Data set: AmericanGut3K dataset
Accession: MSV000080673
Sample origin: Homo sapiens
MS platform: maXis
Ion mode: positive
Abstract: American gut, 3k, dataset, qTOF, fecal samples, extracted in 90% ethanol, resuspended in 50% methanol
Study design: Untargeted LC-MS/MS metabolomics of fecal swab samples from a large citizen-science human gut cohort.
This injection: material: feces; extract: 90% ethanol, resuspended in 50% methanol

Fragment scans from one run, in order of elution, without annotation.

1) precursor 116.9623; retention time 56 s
strong (>30%): 104.0079 93.0360 80.9429

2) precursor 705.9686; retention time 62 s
strong (>30%): 644.0101
medium (5-30%): 645.0135 643.8687 625.4731 613.9000 611.2159 608.7969 602.0241 562.9571 395.8758 352.9670 285.1412 125.0887 125.0246

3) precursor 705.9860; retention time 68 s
strong (>30%): 705.9755 644.0135
medium (5-30%): 645.0180 622.0138 620.7331 603.0290 602.0279 579.9716 517.9883 514.7874 439.9727 436.0033 351.9645 86.0957

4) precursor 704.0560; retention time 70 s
strong (>30%): 644.0070
medium (5-30%): 676.7661 649.1683 646.0222 645.0106 608.9598 602.0176 593.8142 582.0198 577.8184 561.7808 500.9329 373.9635 312.9961

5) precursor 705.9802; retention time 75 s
strong (>30%): 705.9816 644.0076
medium (5-30%): 645.0140 621.0048 603.0290 560.5466 518.0156 84.9611
weak (<5%): 645.3929 582.0372 474.7459 376.9262 314.9436 259.0205

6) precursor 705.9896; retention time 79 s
strong (>30%): 644.0172
medium (5-30%): 705.9872 645.0114 617.7222 602.0204 581.9973 418.3925 402.7552 364.1158 254.9228 183.9548 86.9081 84.0798
weak (<5%): 86.0946

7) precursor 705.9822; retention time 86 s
strong (>30%): 705.9910 644.0095
medium (5-30%): 645.0131 644.2458 626.9639 622.0336 603.0344 602.0234 510.1001 455.9800 430.3491 368.3296 252.9666 245.8788

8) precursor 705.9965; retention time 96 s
strong (>30%): 644.0151
medium (5-30%): 685.0886 645.0257 622.0443 602.0319 594.8222 370.9510 274.9938 84.0769 82.9448
weak (<5%): 683.9633 567.3063 508.7729 373.9782

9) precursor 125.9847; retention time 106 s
strong (>30%): 84.9590
medium (5-30%): 106.9880 102.9716
weak (<5%): 102.9443

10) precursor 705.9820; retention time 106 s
strong (>30%): 705.9869 644.0064
medium (5-30%): 645.0237 602.0687 602.0055 601.5569 582.7456 500.9750 471.9969 395.8268 362.8651 355.9785 125.9872 115.0418

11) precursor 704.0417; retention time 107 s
strong (>30%): 644.0071
medium (5-30%): 685.9340 644.9970 603.0333 602.0401 518.9149 437.8904 337.9328 331.9485
weak (<5%): 701.4539 671.0537 617.9892 550.8126 230.8533

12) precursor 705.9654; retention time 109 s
strong (>30%): 705.9756 644.0108
medium (5-30%): 646.0206 645.0309 643.9542 618.6464 602.0173 486.8690 342.8399 319.8567 269.9645 261.8389 214.9096 84.9592

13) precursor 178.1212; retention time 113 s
strong (>30%): 178.1223
medium (5-30%): 153.9524 135.9421 132.0078 120.9463 119.0495 88.9791 84.9638

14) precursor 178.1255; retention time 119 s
strong (>30%): 178.1224 119.0480
medium (5-30%): 167.0238 160.0774 151.0085 149.0095 130.9983 128.9484 118.9411 115.9745 107.0853 91.0526

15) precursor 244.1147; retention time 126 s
strong (>30%): 244.1122
medium (5-30%): 225.0632 221.0352 210.9414 204.9756 164.0204 116.0055
weak (<5%): 222.9637

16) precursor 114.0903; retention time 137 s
strong (>30%): 114.0898
weak (<5%): 90.9447 85.0729

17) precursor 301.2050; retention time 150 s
strong (>30%): 283.1746
medium (5-30%): 284.1778 177.1119 133.0851 89.0584
weak (<5%): 285.1827 239.1498 195.1214 178.1177 151.0980 134.0895 87.0418

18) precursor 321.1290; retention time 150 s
strong (>30%): 319.1355
medium (5-30%): 321.1328 261.1296
weak (<5%): 313.3789 279.9071 264.9550 264.0571 243.1143 214.0767 207.0376 182.9102 176.9388 143.0075

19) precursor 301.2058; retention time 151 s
strong (>30%): 283.1745
medium (5-30%): 284.1791 177.1116 133.0852 89.0585
weak (<5%): 285.1762 284.1454 279.9850 265.1720 239.1462 221.1370 195.1221 134.0891 90.0629

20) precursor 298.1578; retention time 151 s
strong (>30%): 283.1746 133.0868 103.0372
medium (5-30%): 235.1051 177.1111 175.0972 152.0987 131.0693 103.0738 93.0861 89.0573
weak (<5%): 284.9706 279.1377 239.1132

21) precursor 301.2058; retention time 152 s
strong (>30%): 283.1737
medium (5-30%): 285.1787 284.1877 219.0028 177.1093 133.0856 89.0591
weak (<5%): 298.0167 238.0772 221.1288 171.0135 133.9677 100.0733 90.0666

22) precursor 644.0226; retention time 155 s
strong (>30%): 644.0130
medium (5-30%): 642.0142 641.0080 618.0046 617.9176 562.8443 536.9835 493.0255 486.9513 485.2347 345.9113 329.9928 322.9260 285.0709

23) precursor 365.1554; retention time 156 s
strong (>30%): 365.1608 363.1653
medium (5-30%): 321.1244 319.1312 298.0193 292.9359 277.0639 274.9135 233.0645 226.9705 226.9498 211.1503 184.0279 95.0813

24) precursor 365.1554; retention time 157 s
strong (>30%): 365.1581 363.1630
medium (5-30%): 305.1562
weak (<5%): 363.1183 320.1404 319.1501 311.9541 311.8637 279.1229 251.1820 243.0179 229.9983 176.0847 117.0924

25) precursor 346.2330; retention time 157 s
strong (>30%): 327.2010 133.0853 89.0593
medium (5-30%): 344.2375 328.2020 221.1407 177.1125 134.0887
weak (<5%): 329.2043 283.1786 265.1606 239.1480 178.1137 90.0622

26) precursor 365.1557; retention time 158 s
strong (>30%): 363.1623
medium (5-30%): 365.1598 305.1624
weak (<5%): 363.0631 260.9588 252.1295 215.0884 201.9605

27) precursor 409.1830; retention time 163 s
strong (>30%): 409.1817 407.1905
medium (5-30%): 388.8815 373.1768 93.0706
weak (<5%): 407.1502 391.1788 389.2142 389.0819 385.8131 314.8865 310.9132 292.9532 222.9200

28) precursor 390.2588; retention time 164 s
strong (>30%): 371.2272 133.0854 89.0588
medium (5-30%): 388.2534 372.2315 177.1125
weak (<5%): 373.2358 327.2000 283.1759 222.1400 221.1377 178.1123 135.0960 134.0868

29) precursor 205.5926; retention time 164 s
strong (>30%): 183.0789 161.0643
medium (5-30%): 191.0514 189.0459 184.9282 181.0360 163.0308 162.9538 148.0565 147.0838 145.0175 144.0117 126.0459

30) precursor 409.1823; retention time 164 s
strong (>30%): 407.1916
medium (5-30%): 409.1805 349.1864
weak (<5%): 388.2893 366.7168 363.1665 350.1883 347.1665 343.0363 305.1536 277.0907 260.8764 177.1062 171.0615

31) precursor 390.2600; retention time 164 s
strong (>30%): 371.2279 133.0858 89.0595
medium (5-30%): 388.2547 372.2304 177.1115
weak (<5%): 373.2331 371.1672 327.1969 309.1848 283.1711 265.1635 221.1351 134.0898

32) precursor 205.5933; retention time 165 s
strong (>30%): 189.0444 183.0745 161.0642 161.0160 145.0176 139.0526 131.0001
medium (5-30%): 198.9420 171.0305 163.0107 133.9278 107.0859

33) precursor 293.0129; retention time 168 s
strong (>30%): 293.0153
medium (5-30%): 291.1158 274.9037 255.1956 254.1126 199.9586 127.0410 123.1168 121.9420 97.0672 87.0754 74.9771

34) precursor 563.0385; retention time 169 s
strong (>30%): 293.0123
medium (5-30%): 295.0110 294.0183 271.0306
weak (<5%): 421.0929 363.0099 345.0013 311.0191 292.9560 273.0238 271.9969 254.9956 253.9829 156.0106

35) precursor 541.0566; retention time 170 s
strong (>30%): 271.0310 156.0113
medium (5-30%): 273.0274 272.0334
weak (<5%): 274.0281 158.0060 157.0125 116.0271 108.0429 92.0473

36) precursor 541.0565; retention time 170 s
strong (>30%): 271.0311 156.0103
medium (5-30%): 273.0292 272.0324
weak (<5%): 274.0339 271.1135 158.0086 157.0087 116.0249 108.0438 92.0470

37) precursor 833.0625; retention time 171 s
strong (>30%): 293.0140
medium (5-30%): 563.0392 295.0092 294.0146
weak (<5%): 566.0406 565.0383 564.0422 311.0269 296.0052 271.0295

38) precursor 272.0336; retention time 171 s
strong (>30%): 156.0105
medium (5-30%): 272.0321 157.0132 108.0429 92.0484
weak (<5%): 158.0062 116.0261

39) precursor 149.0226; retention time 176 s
strong (>30%): 149.0238
medium (5-30%): 145.0085 134.0570 132.0016 123.0185 120.0779 107.9767 100.0762
weak (<5%): 139.0379

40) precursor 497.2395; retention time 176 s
strong (>30%): 497.2346 495.2387
medium (5-30%): 490.0271 483.4346
weak (<5%): 480.9187 472.7445 397.3610 393.0909 311.2000 303.0342 302.0800 259.0166 175.1427 84.0790

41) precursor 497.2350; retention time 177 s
strong (>30%): 497.2358 495.2399
medium (5-30%): 433.7917 369.0864 316.9039 222.9975
weak (<5%): 494.2772 435.1100 415.9936 354.0208 339.0438 247.0772 181.1028 97.0656

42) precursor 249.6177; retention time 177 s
strong (>30%): 233.0720 227.1044 205.0897 163.0303 145.0184 139.0512 136.9305
medium (5-30%): 219.0565 196.0813 189.0354 173.0514 131.0001 107.0859 105.0672

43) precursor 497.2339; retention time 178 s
strong (>30%): 495.2402
medium (5-30%): 437.2336
weak (<5%): 481.6712 439.2474 438.2276 395.0493 393.2134 353.0518 345.1474 345.0655 319.1379 314.9980 239.0135 101.0598

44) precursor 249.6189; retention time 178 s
strong (>30%): 233.0691 231.0626 227.0994 225.7961 205.0912 196.0746 190.0492 179.9251 163.0249 161.9884 142.9710 136.0092 100.9893 93.0401

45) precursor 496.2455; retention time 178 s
strong (>30%): 496.2417 437.2326
medium (5-30%): 494.4510 456.5415 450.3423 438.2371 378.0352 368.0052 330.1136 307.2089 231.2062 200.0227 186.0211
weak (<5%): 471.1096

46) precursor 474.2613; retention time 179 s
strong (>30%): 459.2806 133.0841 89.0586
medium (5-30%): 309.1918 221.1330 177.1108
weak (<5%): 472.7268 460.2809 458.4085 385.2069 235.1154 199.0100 175.0996 117.0940

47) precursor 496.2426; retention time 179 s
strong (>30%): 496.2416 437.2419 366.8649
medium (5-30%): 493.1855 478.1507 420.2605 393.2124 339.0988 319.9875 315.2257 293.0598 252.9259 175.1462 129.1028

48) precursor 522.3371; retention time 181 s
strong (>30%): 520.3324 503.3072 133.0850 89.0584
medium (5-30%): 504.3086 177.1129 134.0880
weak (<5%): 522.3404 505.3133 371.2280 265.1635 221.1369 178.1138 90.0626

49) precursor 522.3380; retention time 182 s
strong (>30%): 520.3329 503.3065 133.0852 89.0589
medium (5-30%): 522.3403 504.3102 221.1389 177.1110
weak (<5%): 505.3106 459.2803 371.2319 309.1924 265.1615 87.0431

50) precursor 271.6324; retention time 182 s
strong (>30%): 257.9276 253.1258 251.0803 249.1160 240.1102 233.0681 181.0350 174.0723 163.0269 156.0085 145.0188
medium (5-30%): 270.1294 227.1012 205.0908

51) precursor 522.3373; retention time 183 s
strong (>30%): 520.3342 503.3067 133.0848 89.0583
medium (5-30%): 522.3358 505.3154 504.3093 221.1406 177.1108 87.0436
weak (<5%): 327.1914 178.1174 175.0947 134.0889

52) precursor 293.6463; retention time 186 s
strong (>30%): 271.1314 145.0149 144.0792
medium (5-30%): 277.0826 268.8817 247.0442 238.0843 189.0537 187.0967 183.0761 171.0338 166.0889 164.0177 139.0509

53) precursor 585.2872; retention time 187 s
strong (>30%): 585.2923 583.2964
medium (5-30%): 525.2811 451.9957 440.4305
weak (<5%): 563.0785 549.3333 540.2675 530.5163 496.0409 428.1503 384.9872 375.2018 312.9524

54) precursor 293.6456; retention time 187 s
strong (>30%): 271.1305 249.1189 233.0678
medium (5-30%): 281.2062 251.0832 227.1023 189.0357 183.0781 155.0702 151.0967 150.9768 150.9393 89.0570 84.9572

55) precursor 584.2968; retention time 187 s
strong (>30%): 584.3003 525.2893
medium (5-30%): 581.3568 576.7465 559.0760 526.2898 507.5411 478.0368 474.8981 400.9675 352.9384 301.1324 272.8935 251.0577

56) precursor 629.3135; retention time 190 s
strong (>30%): 629.3169 627.3115
medium (5-30%): 499.0258 448.6828 187.0655
weak (<5%): 626.4390 501.0306 496.7589 487.1708 459.0326 433.1130 373.2237 292.9880 171.0336

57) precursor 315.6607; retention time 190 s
strong (>30%): 315.6580 277.0953 251.0824
medium (5-30%): 314.1525 307.1745 271.1279 210.1171 189.0429 183.0774 177.1133 166.0849 163.0257 161.0668 145.0172

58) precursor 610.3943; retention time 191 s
strong (>30%): 608.3848 591.3573
medium (5-30%): 610.3890 592.3654 177.1106 133.0853 89.0577
weak (<5%): 593.3644 547.3142 353.2094 219.1228 175.0929 131.0669 90.0630

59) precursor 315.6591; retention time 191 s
strong (>30%): 293.1575 274.1313 258.8782 240.1111 228.9480 218.9278 207.0374 178.0447 174.0729 166.0807 144.0714 133.0844 103.0404 99.9854

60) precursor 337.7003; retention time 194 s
strong (>30%): 233.0709 196.0840 188.1036 177.1122 166.0894 145.0145 133.0837 89.0608
medium (5-30%): 329.1844 315.0512 277.0946 274.1735 251.0775 131.0672
